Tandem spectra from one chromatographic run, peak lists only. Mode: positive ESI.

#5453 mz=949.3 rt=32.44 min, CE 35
317.2/13  383.4/10  474.5/4  475.8/19  479.3/12  505.1/9  576.3/9  611.6/8  709.0/9  740.2/8  793.8/15  819.4/8  887.9/23  913.6/12  930.5/9  935.9/100  938.1/6  939.0/8

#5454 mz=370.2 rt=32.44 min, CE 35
306.1/3  306.9/13  324.1/4  326.2/4  335.0/100  336.2/3  352.0/17  352.8/72  360.9/7

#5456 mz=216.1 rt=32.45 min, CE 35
125.9/31  198.0/100

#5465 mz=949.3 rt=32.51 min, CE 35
463.1/5  476.3/5  479.1/100  490.4/10  503.2/28  541.5/13  555.5/16  574.4/7  603.4/38  606.9/18  623.2/21  624.8/36  640.6/21  641.2/49  657.3/17  787.1/39  798.3/22  819.1/21

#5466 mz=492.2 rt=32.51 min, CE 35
193.1/23  208.7/15  283.6/15  328.5/12  330.1/78  343.0/11  343.8/12  360.1/20  370.3/12  376.5/12  419.2/10  420.2/18  445.9/14  447.0/49  456.1/45  472.0/21  474.4/100  483.5/18

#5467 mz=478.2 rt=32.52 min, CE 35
227.0/12  316.1/100  459.5/6  460.4/8

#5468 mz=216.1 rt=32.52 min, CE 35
125.9/33  198.1/100

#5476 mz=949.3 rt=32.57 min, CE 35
308.3/55  479.1/64  503.3/11  597.7/38  604.6/16  615.5/15  625.3/28  641.2/80  665.6/18  776.4/29  784.5/23  787.2/63  797.0/100  802.9/23  886.1/5  904.7/7  933.4/60

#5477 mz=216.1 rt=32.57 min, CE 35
125.9/30  198.0/100

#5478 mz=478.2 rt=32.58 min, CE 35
227.1/15  316.1/100  442.2/4  460.3/6

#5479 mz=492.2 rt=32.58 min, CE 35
190.9/23  225.2/13  272.9/14  330.1/31  345.2/26  353.1/15  360.2/25  370.9/33  388.7/15  401.7/19  435.5/44  447.2/100  456.1/26  460.8/48  474.3/58  475.2/37  480.1/25  485.7/19

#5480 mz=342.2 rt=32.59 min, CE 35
117.0/30  162.9/100  180.1/14  280.2/3  296.1/3  306.1/4  324.2/71  324.9/87  333.1/8

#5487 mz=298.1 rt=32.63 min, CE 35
135.9/100  162.9/7

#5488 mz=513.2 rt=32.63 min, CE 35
177.0/4  248.1/4  265.1/24  332.3/17  333.3/9  350.3/100  351.4/29  428.8/4  476.7/4  481.0/4  494.5/17  495.4/15  496.3/3

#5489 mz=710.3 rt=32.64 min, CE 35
247.0/19  265.1/33  476.9/21  495.1/100  512.7/53  513.3/15  548.2/10  628.4/5  657.2/7  674.9/5  691.7/8  692.3/8

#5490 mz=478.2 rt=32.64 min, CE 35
227.1/15  316.1/100  460.2/8  468.7/3

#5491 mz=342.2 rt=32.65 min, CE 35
116.9/15  162.2/4  162.9/66  180.1/10  323.7/12  324.8/100

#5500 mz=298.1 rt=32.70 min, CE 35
135.9/100  162.9/5

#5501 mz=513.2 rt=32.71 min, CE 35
177.1/9  213.1/8  247.0/16  248.2/10  265.0/30  321.1/10  329.5/8  332.1/23  333.3/17  350.4/85  351.3/36  422.3/8  427.3/11  469.1/16  477.2/27  494.6/29  495.3/100  504.0/15

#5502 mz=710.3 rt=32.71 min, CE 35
247.0/18  265.1/28  477.1/21  495.1/100  513.0/76  530.2/4  547.3/9  548.4/7  583.5/4  638.8/3  656.6/4  675.0/5  693.4/4

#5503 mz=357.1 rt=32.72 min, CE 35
146.8/45  177.0/71  205.6/13  230.9/30  242.0/22  259.2/15  268.0/19  275.7/14  283.4/13  293.2/16  310.1/18  311.2/26  313.4/14  336.2/16  339.0/100  340.0/39  345.7/22  348.1/56

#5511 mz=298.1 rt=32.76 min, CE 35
135.9/100  162.9/6

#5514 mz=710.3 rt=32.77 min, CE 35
247.2/9  265.1/38  409.1/6  415.3/6  459.0/6  477.0/27  495.0/100  512.4/15  513.0/68  529.6/5  530.7/8  547.3/5  548.4/19  656.6/8  675.1/20  680.2/7  683.5/4  692.0/9

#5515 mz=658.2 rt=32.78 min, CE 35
298.1/100  456.3/3  495.3/4  640.3/14

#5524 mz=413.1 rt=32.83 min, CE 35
268.1/3  281.1/100

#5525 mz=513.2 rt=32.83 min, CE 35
231.1/7  246.8/12  265.2/30  269.3/8  341.4/8  350.3/64  351.2/42  354.3/7  379.0/8  382.1/13  423.3/12  425.3/6  450.7/7  476.9/11  483.6/14  495.1/100  501.0/6  504.5/16

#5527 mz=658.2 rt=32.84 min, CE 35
298.1/100  456.4/4  476.1/4  496.2/4  506.1/3  525.9/4  540.3/3  571.5/3  592.6/5  602.7/5  604.1/4  614.1/10  628.7/11  639.5/11  640.6/17  643.4/7  649.7/17

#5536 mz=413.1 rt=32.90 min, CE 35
281.1/100

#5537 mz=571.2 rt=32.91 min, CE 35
177.0/24  248.2/17  265.2/100  509.2/24  517.2/4  552.3/5  553.3/11  554.3/15

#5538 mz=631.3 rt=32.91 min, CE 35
241.1/29  242.2/5  243.1/11  259.1/74  260.2/27  344.0/4  371.4/35  372.2/100  389.3/11  457.2/8  467.4/3  485.1/14  518.4/9  595.4/4  613.3/27  625.2/3

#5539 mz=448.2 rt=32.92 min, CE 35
259.1/100  277.1/10  284.2/49  301.1/67  302.1/9  319.2/29  388.3/10  402.0/4  406.2/49  413.2/6  430.3/52  431.2/10

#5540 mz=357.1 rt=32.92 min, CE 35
146.1/9  147.0/19  177.1/71  195.2/8  211.2/15  224.1/11  226.0/14  242.0/54  268.1/21  297.2/15  311.1/23  312.1/15  314.9/10  326.1/19  339.1/100  340.3/39  347.8/25  356.9/8

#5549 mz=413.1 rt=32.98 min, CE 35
281.1/100

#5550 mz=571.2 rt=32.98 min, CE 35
177.0/17  248.1/19  265.1/100  509.2/26  552.4/6  553.3/7  554.3/15

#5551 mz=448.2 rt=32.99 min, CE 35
259.1/100  277.2/9  284.2/53  301.1/71  302.0/9  319.2/33  388.2/8  402.3/6  406.3/50  430.2/53  431.2/14

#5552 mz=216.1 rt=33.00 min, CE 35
125.9/32  198.0/100

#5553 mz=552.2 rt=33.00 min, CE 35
161.0/18  193.0/100  336.9/3  342.1/3  390.3/4  413.2/5  442.3/11  486.6/3  533.3/12  534.3/9  535.4/3  542.4/9  543.4/3

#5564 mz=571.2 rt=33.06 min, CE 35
177.0/19  248.1/21  265.1/100  359.2/3  409.2/3  509.3/30  552.5/7  553.3/11  554.2/18

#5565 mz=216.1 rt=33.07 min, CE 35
126.0/32  198.1/100

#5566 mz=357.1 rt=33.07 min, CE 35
115.8/24  147.0/11  177.1/11  194.9/19  205.2/10  226.1/16  242.0/56  267.2/10  269.3/15  283.2/14  304.2/11  311.1/11  323.4/12  338.7/49  339.4/100  340.2/41  344.4/10  347.8/38

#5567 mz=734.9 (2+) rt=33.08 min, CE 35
259.1/24  277.2/11  597.1/11  652.6/16  661.6/34  673.4/31  716.5/10  717.5/11  796.4/29  866.4/12  992.5/33  993.7/19  1094.0/26  1142.5/100  1143.5/16  1192.6/73  1193.6/29  1270.4/17

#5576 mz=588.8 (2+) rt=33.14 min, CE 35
498.9/12  507.8/100  508.5/5  579.9/4  1014.6/5

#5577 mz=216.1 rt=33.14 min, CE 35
125.9/33  198.0/100

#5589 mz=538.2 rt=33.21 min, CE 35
254.1/18  272.1/35  290.1/7  502.3/5  520.1/100

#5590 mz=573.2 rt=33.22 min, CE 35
223.1/20  224.0/15  248.1/24  265.0/17  266.2/75  288.0/15  401.2/23  409.1/19  410.3/52  411.2/42  441.1/16  473.3/25  536.7/33  554.4/100  555.4/39  556.4/15  563.1/59  567.6/24

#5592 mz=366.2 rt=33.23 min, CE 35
141.1/6  158.9/9  168.8/15  204.0/11  276.1/8  277.1/16  284.6/19  321.0/6  322.2/8  330.3/20  331.0/33  334.5/11  343.7/7  348.1/100  349.0/11  354.1/13  357.3/39  359.3/14

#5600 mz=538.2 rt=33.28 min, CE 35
254.2/18  272.0/38  290.2/7  502.2/6  520.2/100

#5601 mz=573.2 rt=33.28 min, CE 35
266.0/64  308.2/23  325.4/26  350.3/41  387.6/23  411.2/79  467.5/39  473.9/31  528.2/35  531.4/41  533.8/26  551.3/25  553.5/26  554.5/46  555.3/100  558.0/33  563.3/38  564.6/40

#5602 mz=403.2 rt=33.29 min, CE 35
189.1/7  223.2/5  229.2/7  233.1/6  241.1/17  270.1/6  273.1/21  284.1/6  317.5/6  328.2/12  329.0/8  358.2/7  359.4/8  361.8/7  367.5/7  385.1/100  394.6/5  395.3/10

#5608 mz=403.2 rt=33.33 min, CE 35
205.1/4  223.0/7  241.1/13  273.1/10  288.1/8  290.8/4  297.0/5  321.3/4  327.8/3  343.2/4  358.3/5  361.9/8  368.2/5  380.9/4  381.6/4  385.1/100  385.9/4  393.9/9

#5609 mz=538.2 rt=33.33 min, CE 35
254.1/19  272.1/33  290.2/8  502.2/6  520.3/100

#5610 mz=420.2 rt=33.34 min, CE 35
121.0/16  135.9/13  152.2/23  222.9/72  240.6/26  268.4/27  269.2/24  276.2/15  289.4/28  356.1/14  360.4/13  375.3/21  382.2/18  384.3/41  385.0/44  402.1/100  402.9/94  411.2/32

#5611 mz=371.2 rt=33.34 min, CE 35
176.9/13  185.0/11  209.2/33  259.0/100  265.2/6  272.0/5  282.0/11  290.9/6  295.3/6  296.2/8  327.2/22  335.3/5  343.0/7  352.7/27  353.3/54  354.3/9  362.5/12  366.2/6

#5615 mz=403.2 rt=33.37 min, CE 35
213.2/4  223.2/5  233.1/4  241.1/16  272.9/13  289.3/5  321.8/3  328.1/5  332.3/3  355.2/3  360.5/7  362.1/5  375.0/11  381.9/5  385.2/100  389.4/6  393.8/9  394.8/4

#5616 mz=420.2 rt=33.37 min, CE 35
151.9/15  223.2/78  240.9/21  251.1/16  268.0/32  291.1/20  329.2/20  331.3/17  352.5/17  358.0/24  374.2/15  375.4/29  384.0/26  384.9/63  402.1/100  403.0/92  410.6/28  411.3/20

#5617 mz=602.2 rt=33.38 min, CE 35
289.0/3  422.2/12  440.2/7  458.3/8  540.4/100  558.5/8  566.3/12  583.2/5  584.4/36

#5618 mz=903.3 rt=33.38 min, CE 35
308.3/37  328.9/28  423.0/24  433.2/48  484.5/18  577.2/71  595.1/45  615.4/23  621.3/23  627.1/22  739.3/22  741.4/100  746.1/27  757.3/57  837.4/25  840.6/23  881.9/65  885.3/76

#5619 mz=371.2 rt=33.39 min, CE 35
129.9/17  133.0/19  177.0/16  184.9/10  209.1/36  259.1/92  282.1/14  308.2/9  309.1/12  325.0/13  327.0/47  343.2/8  348.2/8  350.1/7  352.6/17  353.3/100  355.2/8  362.2/15

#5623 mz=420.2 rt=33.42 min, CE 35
142.7/8  164.9/10  223.0/90  241.0/16  268.9/9  280.1/8  320.4/10  323.9/9  357.2/12  366.1/10  367.3/8  375.5/15  384.5/100  385.1/10  391.0/13  402.2/88  403.1/80  411.3/16

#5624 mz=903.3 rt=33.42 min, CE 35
361.2/22  385.3/21  501.0/19  577.2/26  595.1/52  596.3/13  621.2/25  628.7/29  678.4/16  740.9/49  741.5/67  752.5/19  757.3/100  802.7/33  837.2/20  882.1/20  884.4/35  885.3/55

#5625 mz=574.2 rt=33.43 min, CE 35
272.2/3  290.2/4  298.1/8  308.1/4  411.2/4  507.0/3  556.0/100  565.6/4

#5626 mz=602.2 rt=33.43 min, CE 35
232.2/4  404.3/4  422.1/12  433.2/7  540.3/100  541.6/6  557.6/4  558.5/7  566.3/19  583.6/7  584.3/35  592.5/4

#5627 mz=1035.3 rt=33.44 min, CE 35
298.3/19  590.9/14  705.3/18  727.2/100  795.5/8  897.0/15  899.9/8  915.2/14  932.9/32  981.2/27  1004.8/23  1017.2/42

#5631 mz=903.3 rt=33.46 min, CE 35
337.1/10  519.4/8  560.3/8  594.8/18  683.1/12  692.8/8  705.3/11  739.0/17  740.8/100  741.6/23  757.5/21  770.9/32  815.4/12  822.1/13  854.6/49  857.4/10  866.4/14  885.2/28

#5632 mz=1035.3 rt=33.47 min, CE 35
439.6/21  551.1/12  662.2/9  753.2/54  837.2/25  882.6/10  897.4/75  915.5/23  961.6/99  989.9/23  1016.4/100

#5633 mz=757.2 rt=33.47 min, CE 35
577.3/5  619.2/43  637.2/11  643.1/3  661.3/6  673.2/13  685.2/6  691.2/11  703.3/10  721.2/36  739.2/100

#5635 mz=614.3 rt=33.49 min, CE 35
252.3/11  290.2/24  308.0/12  332.3/29  392.1/9  398.9/14  434.0/19  452.2/35  482.2/43  524.5/20  541.4/10  543.6/25  552.7/12  560.4/18  570.2/43  573.3/14  578.3/13  596.4/100

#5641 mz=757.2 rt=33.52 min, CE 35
457.2/8  577.1/10  595.1/4  619.2/36  637.1/14  661.1/5  673.2/8  685.3/4  691.2/10  703.2/9  721.2/33  739.2/100

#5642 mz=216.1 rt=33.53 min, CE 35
126.0/29  198.1/100

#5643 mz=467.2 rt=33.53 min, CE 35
287.2/9  305.1/100

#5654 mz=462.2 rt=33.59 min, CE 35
155.1/39  176.8/12  207.9/28  287.1/19  288.2/14  288.8/16  308.3/18  312.2/30  315.1/21  365.3/20  401.3/14  413.3/35  417.4/15  424.3/100  444.2/54  450.3/12  455.1/12  456.8/25

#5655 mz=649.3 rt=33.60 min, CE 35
188.0/33  205.0/100  265.1/5  631.3/4

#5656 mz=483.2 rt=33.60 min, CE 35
308.2/15  318.1/6  320.4/5  321.2/100  328.0/5  335.9/12  350.2/15  351.3/5  434.4/5  437.3/7  438.1/9  454.2/6  455.5/5  457.3/5  464.4/27  465.3/46  466.9/5  469.7/7

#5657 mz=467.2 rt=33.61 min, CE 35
160.0/3  287.2/8  305.1/100

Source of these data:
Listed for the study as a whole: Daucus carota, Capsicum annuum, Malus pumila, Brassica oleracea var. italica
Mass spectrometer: LTQ-FT (Thermo Fisher Scientific)
Sample: tissue: peeled fruit; isolate: KDRI2022_SE62_KP011; organism: Citrus sinensis
Dataset: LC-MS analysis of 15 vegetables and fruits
